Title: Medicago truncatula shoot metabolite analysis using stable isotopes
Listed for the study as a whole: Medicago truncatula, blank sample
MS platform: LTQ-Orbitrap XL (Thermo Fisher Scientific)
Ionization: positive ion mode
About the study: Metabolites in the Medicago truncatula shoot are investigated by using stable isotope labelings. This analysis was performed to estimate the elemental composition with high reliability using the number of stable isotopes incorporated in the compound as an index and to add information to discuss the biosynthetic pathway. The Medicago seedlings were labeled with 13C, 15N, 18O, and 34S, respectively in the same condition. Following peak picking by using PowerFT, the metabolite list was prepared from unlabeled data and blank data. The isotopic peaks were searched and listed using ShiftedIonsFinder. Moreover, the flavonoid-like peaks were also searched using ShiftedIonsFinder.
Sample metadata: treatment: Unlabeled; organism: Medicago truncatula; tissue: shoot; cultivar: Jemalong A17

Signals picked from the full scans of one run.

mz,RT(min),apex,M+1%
125.986,16.91,3.0e5,-
291.083,16.91,2.5e5,10
375.126,16.91,2.3e5,-
158.003,16.91,2.3e5,-
309.145,16.91,1.6e5,-
231.171,16.91,1.6e5,-
281.100,16.91,1.4e5,-
229.155,16.91,1.3e5,13
239.149,16.95,3.6e5,10
284.207,16.95,3.0e5,12
256.176,16.95,2.7e5,10
261.131,16.95,1.3e5,13
184.003,16.95,1.2e5,-
336.093,16.99,1.9e5,16
595.200,16.99,1.3e5,-
253.118,16.99,1.2e5,-
319.066,16.99,1.1e5,17
524.144,17.03,2.8e5,20
436.343,17.03,2.5e5,-
505.240,17.03,1.5e5,20
551.247,17.03,1.3e5,-
430.229,17.03,1.0e5,-
163.097,17.06,6.5e5,8
202.565,17.06,5.0e5,14
191.057,17.06,3.6e5,12
666.319,17.06,3.6e5,-
117.091,17.06,2.6e5,-
409.102,17.06,2.6e5,-
671.274,17.06,1.9e5,-
376.124,17.06,1.8e5,15
369.114,17.06,1.8e5,-
288.090,17.06,1.1e5,-
386.203,17.09,5.5e5,17
405.137,17.09,1.8e5,17
391.158,17.09,9.9e4,-
400.182,17.09,9.7e4,18
474.174,17.12,1.6e5,-
383.155,17.12,1.5e5,13
231.171,17.12,1.1e5,-
339.155,17.16,3.2e5,18
379.150,17.20,2.4e5,22
401.132,17.20,1.5e5,-
378.140,17.20,1.2e5,-
445.890,17.23,2.7e5,47
372.141,17.23,2.0e5,-
668.331,17.23,1.3e5,-
554.782,17.23,1.1e5,54
234.098,17.27,6.3e5,9
377.096,17.27,2.8e5,-
411.187,17.27,1.8e5,15
339.202,17.27,1.5e5,18
256.079,17.27,1.2e5,-
335.124,17.31,3.2e5,16
424.182,17.31,2.7e5,18
375.117,17.31,2.1e5,-
281.160,17.31,1.2e5,-
303.142,17.31,1.0e5,-
228.051,17.34,4.6e5,9
551.247,17.34,1.2e5,-
223.108,17.34,1.1e5,-
289.082,17.34,9.8e4,-
394.135,17.37,2.6e5,21
399.090,17.41,1.2e5,-
372.129,17.41,1.0e5,-
218.139,17.43,1.4e5,-
353.083,17.43,1.4e5,-
326.152,17.43,1.3e5,-
482.148,17.46,5.2e5,50
354.176,17.46,5.2e5,14
655.177,17.46,5.0e5,25
127.039,17.46,4.6e5,6
273.097,17.46,4.4e5,11
315.142,17.46,3.5e5,13
617.230,17.46,3.4e5,27
183.042,17.46,3.3e5,14
310.186,17.46,2.8e5,17
338.218,17.46,2.8e5,16
636.203,17.46,2.8e5,-
393.071,17.46,2.6e5,17
347.065,17.46,2.5e5,-
347.074,17.46,2.4e5,17
661.194,17.46,2.1e5,26
557.172,17.46,2.1e5,-
963.288,17.46,2.0e5,37
539.162,17.46,2.0e5,-
623.253,17.46,1.7e5,-
113.096,17.46,1.7e5,-
397.171,17.46,1.7e5,18
249.061,17.46,1.6e5,-
282.098,17.46,1.6e5,-
414.198,17.46,1.6e5,-
419.153,17.46,1.3e5,-
379.082,17.46,1.2e5,-
403.057,17.46,1.0e5,-
335.072,17.46,9.9e4,-
363.038,17.46,9.7e4,-
641.188,17.46,9.6e4,-
479.104,17.46,9.6e4,-
493.156,17.49,1.1e5,-
195.088,17.53,6.7e5,-
268.082,17.53,3.4e5,15
295.176,17.53,1.9e5,15
317.157,17.53,1.4e5,-
353.145,17.53,1.2e5,-
115.112,17.53,1.2e5,-
370.171,17.53,1.1e5,-
247.093,17.56,5.2e5,10
223.133,17.56,1.1e5,-
422.239,17.59,2.5e5,22
351.167,17.59,1.0e5,-
509.189,17.62,5.0e5,24
361.111,17.62,3.0e5,14
424.255,17.62,2.6e5,17
407.228,17.62,2.3e5,17
387.202,17.62,2.2e5,21
429.210,17.62,1.8e5,18
427.194,17.62,1.2e5,18
227.164,17.62,1.0e5,-
318.155,17.66,2.0e5,-
102.034,17.70,3.1e5,-
426.170,17.70,2.9e5,18
132.004,17.70,1.5e5,-
293.161,17.73,2.4e5,12
482.160,17.73,1.9e5,-
367.113,17.76,1.9e5,-
302.124,17.76,1.6e5,-
204.065,17.76,9.7e4,-
697.273,17.79,3.1e5,38
391.158,17.79,2.1e5,-
689.255,17.79,1.2e5,-
231.171,17.81,5.8e5,11
506.214,17.81,2.3e5,-
638.220,17.81,1.6e5,27
901.363,17.81,1.3e5,45
571.251,17.81,1.0e5,36
206.095,17.84,6.9e5,12
146.060,17.84,5.7e5,12
159.092,17.84,3.0e5,-
439.172,17.84,2.6e5,21
609.303,17.84,2.2e5,33
632.252,17.84,2.2e5,-
447.135,17.84,2.1e5,19
144.081,17.84,2.1e5,-
132.081,17.84,1.6e5,-
595.375,17.84,1.4e5,38
224.071,17.84,1.2e5,-
189.068,17.84,1.0e5,-
237.087,17.84,1.0e5,-
206.095,17.86,4.9e5,17
289.050,17.86,2.9e5,14
651.225,17.86,2.0e5,39
227.079,17.86,1.3e5,-
567.256,17.86,1.0e5,45
656.224,17.86,9.9e4,-
279.146,17.89,5.6e5,13
167.013,17.89,4.3e5,8
387.163,17.89,4.2e5,18
205.094,17.89,4.2e5,-
135.102,17.89,3.6e5,-
623.209,17.89,3.2e5,26
205.114,17.89,1.6e5,-
420.259,17.89,1.6e5,-
205.081,17.89,1.5e5,-
202.068,17.89,1.4e5,-
414.198,17.92,3.0e5,16
397.171,17.92,2.9e5,15
419.153,17.92,2.8e5,-
379.160,17.92,2.7e5,-
593.199,17.92,2.6e5,29
426.170,17.92,1.9e5,-
879.082,17.92,1.2e5,-
441.101,17.92,1.2e5,-
878.581,17.92,1.0e5,123
436.146,17.95,2.6e5,-
157.084,17.95,1.8e5,-
180.160,17.95,1.4e5,-
152.128,17.95,1.1e5,-
411.090,17.98,2.5e5,18
554.218,17.98,2.5e5,23
450.198,17.98,1.6e5,-
557.225,17.98,1.0e5,26
336.108,18.01,1.6e5,-
430.138,18.01,1.6e5,-
402.186,18.01,1.1e5,-
422.139,18.01,1.0e5,-
375.117,18.04,1.7e5,17
286.090,18.04,1.5e5,-
335.124,18.04,1.4e5,15
300.202,18.07,5.0e5,11
281.114,18.07,3.2e5,18
283.175,18.07,1.8e5,14
328.233,18.07,1.2e5,14
305.157,18.07,1.1e5,-
173.030,18.07,1.1e5,-
382.171,18.07,1.0e5,-
369.166,18.13,5.8e5,-
406.171,18.13,5.4e5,18
391.148,18.13,1.1e5,-
394.135,18.13,1.1e5,-
424.255,18.17,4.7e5,22
204.087,18.17,3.9e5,-
209.154,18.17,2.3e5,-
429.210,18.17,2.1e5,-
356.156,18.17,2.1e5,-
503.261,18.17,2.0e5,29
340.161,18.17,2.0e5,9
321.118,18.17,1.5e5,-
405.227,18.17,1.4e5,53
316.212,18.17,1.4e5,-
329.124,18.17,1.2e5,-
351.105,18.17,1.2e5,-
405.477,18.17,1.1e5,-
167.070,18.17,1.1e5,-
539.966,18.17,1.0e5,86
295.129,18.17,9.9e4,-
421.146,18.21,5.9e5,18
375.093,18.21,3.4e5,14
196.061,18.21,3.1e5,-
343.187,18.21,2.2e5,16
426.101,18.21,1.9e5,-
403.197,18.21,1.8e5,17
358.114,18.21,1.5e5,-
404.119,18.21,1.3e5,-
223.133,18.21,1.0e5,-
421.135,18.21,9.7e4,-
509.189,18.25,6.5e5,27
195.088,18.25,6.5e5,-
400.181,18.25,3.8e5,15
405.137,18.25,2.5e5,18
323.088,18.25,1.3e5,-
329.148,18.25,1.1e5,-
242.066,18.28,5.1e5,12
436.146,18.28,1.1e5,-
349.186,18.28,9.9e4,-
264.048,18.28,9.8e4,-
331.100,18.32,4.1e5,12
554.218,18.32,1.8e5,31
314.181,18.32,1.1e5,-
337.140,18.32,1.0e5,-
231.050,18.32,1.0e5,-
194.550,18.36,1.7e5,-
421.159,18.39,2.2e5,19
392.119,18.39,1.5e5,-
379.151,18.39,1.4e5,-
271.177,18.39,1.1e5,-
422.139,18.39,1.1e5,-
214.108,18.42,4.4e5,10
478.193,18.42,2.9e5,26
127.039,18.42,2.4e5,-
256.558,18.42,1.2e5,-
347.132,18.46,2.9e5,12
325.150,18.46,2.6e5,13
163.097,18.46,2.6e5,-
353.135,18.46,1.3e5,14
382.208,18.46,1.3e5,22
451.193,18.46,1.0e5,-
695.884,18.49,3.7e5,80
102.034,18.49,3.2e5,-
482.160,18.49,2.1e5,-
713.267,18.53,3.0e5,34
546.209,18.53,2.8e5,27
406.244,18.53,2.8e5,20
367.160,18.53,2.8e5,14
175.148,18.53,2.7e5,-
234.134,18.53,2.6e5,-
411.199,18.53,2.5e5,-
353.196,18.53,1.7e5,-
377.179,18.53,1.0e5,19
403.197,18.57,6.7e5,20
398.203,18.57,3.9e5,17
370.171,18.57,2.0e5,13
353.145,18.57,1.3e5,-
335.134,18.57,1.2e5,-
375.127,18.57,1.2e5,-
697.273,18.57,1.1e5,39
307.177,18.60,6.4e5,17
345.116,18.64,6.1e5,15
249.061,18.64,4.2e5,10
427.172,18.64,1.9e5,20
222.071,18.64,1.3e5,21
305.124,18.64,1.1e5,-
323.134,18.64,1.1e5,-
389.142,18.64,9.9e4,-
384.187,18.67,2.6e5,19
565.263,18.67,1.6e5,-
349.150,18.67,1.4e5,20
382.171,18.71,1.0e5,18
195.088,18.74,6.4e5,-
369.166,18.74,5.2e5,-
187.560,18.74,4.4e5,15
227.176,18.74,3.3e5,13
305.077,18.74,2.0e5,-
414.198,18.74,1.3e5,19
163.060,18.77,2.8e5,-
295.129,18.77,2.1e5,-
379.092,18.77,1.9e5,-
272.234,18.77,1.7e5,-
145.050,18.77,1.2e5,-
340.197,18.77,1.1e5,-
176.052,18.77,9.7e4,18
382.208,18.80,2.2e5,-
359.134,18.80,1.9e5,-
197.081,18.80,1.4e5,-
365.181,18.80,1.3e5,-
381.116,18.80,1.0e5,-
387.163,18.80,9.8e4,-
470.224,18.84,2.6e5,20
427.158,18.84,2.5e5,-
457.113,18.84,2.2e5,20
440.149,18.84,1.3e5,-
453.197,18.84,1.3e5,-
357.076,18.84,1.1e5,18
699.288,18.84,1.0e5,35
405.213,18.84,9.9e4,-
390.140,18.88,1.8e5,-
331.129,18.88,1.5e5,-
492.172,18.88,1.1e5,-
376.161,18.88,1.0e5,-
399.166,18.91,6.9e5,22
439.158,18.91,5.9e5,21
237.112,18.91,2.1e5,-
365.145,18.91,1.9e5,-
228.065,18.91,1.5e5,-
565.263,18.91,1.2e5,-
595.188,18.91,1.1e5,-
383.155,18.91,1.1e5,-
299.077,18.91,1.1e5,-
247.129,18.91,9.7e4,-
427.195,18.94,5.0e5,21
191.143,18.94,2.7e5,-
387.202,18.94,2.1e5,-
222.083,18.94,2.0e5,-
364.124,18.94,1.9e5,-
425.203,18.94,1.4e5,19
450.270,18.94,1.2e5,-
510.255,18.94,1.1e5,-
530.214,18.98,4.4e5,26
344.228,18.98,3.7e5,16
372.260,18.98,3.2e5,20
370.171,18.98,3.1e5,19
335.134,18.98,1.2e5,-
317.124,18.98,1.2e5,-
279.138,18.98,1.1e5,-
395.146,18.98,1.0e5,-
375.127,18.98,9.6e4,-
433.149,19.03,4.2e5,21
471.082,19.03,4.1e5,19
331.151,19.03,3.1e5,15
668.172,19.03,2.8e5,62
903.208,19.03,2.7e5,38
173.526,19.03,2.0e5,-
433.155,19.03,1.7e5,-
309.191,19.03,1.7e5,-
763.279,19.03,1.4e5,-
433.095,19.03,1.4e5,-
307.103,19.03,1.3e5,-
401.479,19.03,1.3e5,-
401.228,19.03,1.3e5,-
455.107,19.03,1.2e5,-
457.093,19.03,1.2e5,-
433.109,19.03,1.2e5,41
129.128,19.03,1.2e5,-
799.226,19.03,1.2e5,40
487.055,19.03,1.1e5,-
455.127,19.03,9.8e4,-
777.244,19.06,5.4e5,31
793.209,19.06,4.7e5,37
558.172,19.06,4.1e5,47
613.172,19.06,3.5e5,47
910.321,19.06,2.8e5,43
471.091,19.06,2.8e5,22
774.236,19.06,2.7e5,60
829.236,19.06,2.6e5,89
466.165,19.06,2.4e5,25
342.108,19.06,2.4e5,-
108.284,19.06,2.2e5,-
450.161,19.06,1.9e5,-
497.115,19.06,1.8e5,-
1204.417,19.06,1.7e5,-
990.299,19.06,1.7e5,92
340.169,19.06,1.4e5,-
909.227,19.06,1.3e5,44
340.152,19.06,1.3e5,-
918.175,19.06,1.0e5,90
367.160,19.08,4.7e5,19
201.558,19.08,4.6e5,18
231.050,19.08,3.6e5,7
683.208,19.08,1.9e5,26
479.104,19.08,1.8e5,-
892.368,19.08,1.8e5,-
503.171,19.08,1.4e5,-
314.076,19.08,1.3e5,27
433.114,19.08,1.3e5,-
571.188,19.08,1.3e5,-
719.235,19.08,1.2e5,67
361.090,19.08,1.2e5,-
305.124,19.08,1.2e5,-
645.262,19.08,1.1e5,-
105.018,19.08,9.9e4,-
460.240,19.11,6.7e5,17
